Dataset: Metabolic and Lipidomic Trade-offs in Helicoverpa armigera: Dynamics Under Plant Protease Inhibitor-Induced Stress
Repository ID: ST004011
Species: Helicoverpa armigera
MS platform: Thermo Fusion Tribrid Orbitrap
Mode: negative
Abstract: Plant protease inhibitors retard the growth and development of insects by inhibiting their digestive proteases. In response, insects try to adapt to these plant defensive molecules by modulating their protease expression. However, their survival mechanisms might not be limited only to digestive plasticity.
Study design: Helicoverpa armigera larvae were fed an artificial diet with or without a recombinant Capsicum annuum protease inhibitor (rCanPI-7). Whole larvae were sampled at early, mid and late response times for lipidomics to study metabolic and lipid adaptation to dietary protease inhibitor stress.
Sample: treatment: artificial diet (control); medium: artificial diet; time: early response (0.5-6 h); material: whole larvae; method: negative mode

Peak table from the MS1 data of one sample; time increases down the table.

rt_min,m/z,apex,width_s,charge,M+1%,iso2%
0.77,524.264,2.2e4,18,-,-,-
0.77,287.056,2.1e4,7,-,-,-
0.77,479.215,2.1e4,9,-,-,-
0.77,353.182,2.0e4,7,-,-,-
0.77,287.187,2.0e4,13,-,-,-
0.77,421.208,1.9e4,9,-,-,-
0.77,478.127,1.8e4,11,-,-,-
0.77,309.156,1.8e4,9,-,-,-
0.77,255.124,1.8e4,9,-,-,-
0.77,477.115,1.6e4,7,-,-,-
0.77,334.126,1.6e4,9,-,-,-
0.77,463.219,1.6e4,7,-,-,-
0.77,333.155,1.5e4,7,-,-,-
0.77,283.119,1.5e4,11,-,-,-
0.77,610.301,1.5e4,7,-,-,-
0.77,535.277,1.3e4,13,-,-,-
0.77,257.140,1.2e4,14,-,-,-
0.77,275.150,1.1e4,9,-,-,-
0.80,941.513,8.1e4,11,1,60,20
0.80,331.140,6.5e4,11,-,-,-
0.80,271.155,6.4e4,16,-,-,-
0.80,451.104,6.4e4,14,1,26,-
0.80,269.046,4.3e4,9,-,-,-
0.80,431.194,3.8e4,11,-,-,-
0.80,437.266,3.4e4,18,1,27,-
0.80,303.217,3.2e4,11,-,-,-
0.80,430.227,3.0e4,9,-,-,-
0.80,343.140,2.6e4,13,-,-,-
0.80,465.226,2.5e4,9,-,-,-
0.80,389.169,2.5e4,11,-,-,-
0.80,371.255,2.0e4,9,-,-,-
0.80,328.056,1.8e4,13,-,-,-
0.80,370.137,1.8e4,7,-,-,-
0.80,431.229,1.7e4,11,-,-,-
0.80,415.234,1.7e4,14,-,-,-
0.80,357.192,1.6e4,14,-,-,-
0.80,348.149,1.6e4,7,-,-,-
0.80,485.239,1.5e4,16,-,-,-
0.80,291.145,1.5e4,9,-,-,-
0.80,398.132,1.5e4,7,-,-,-
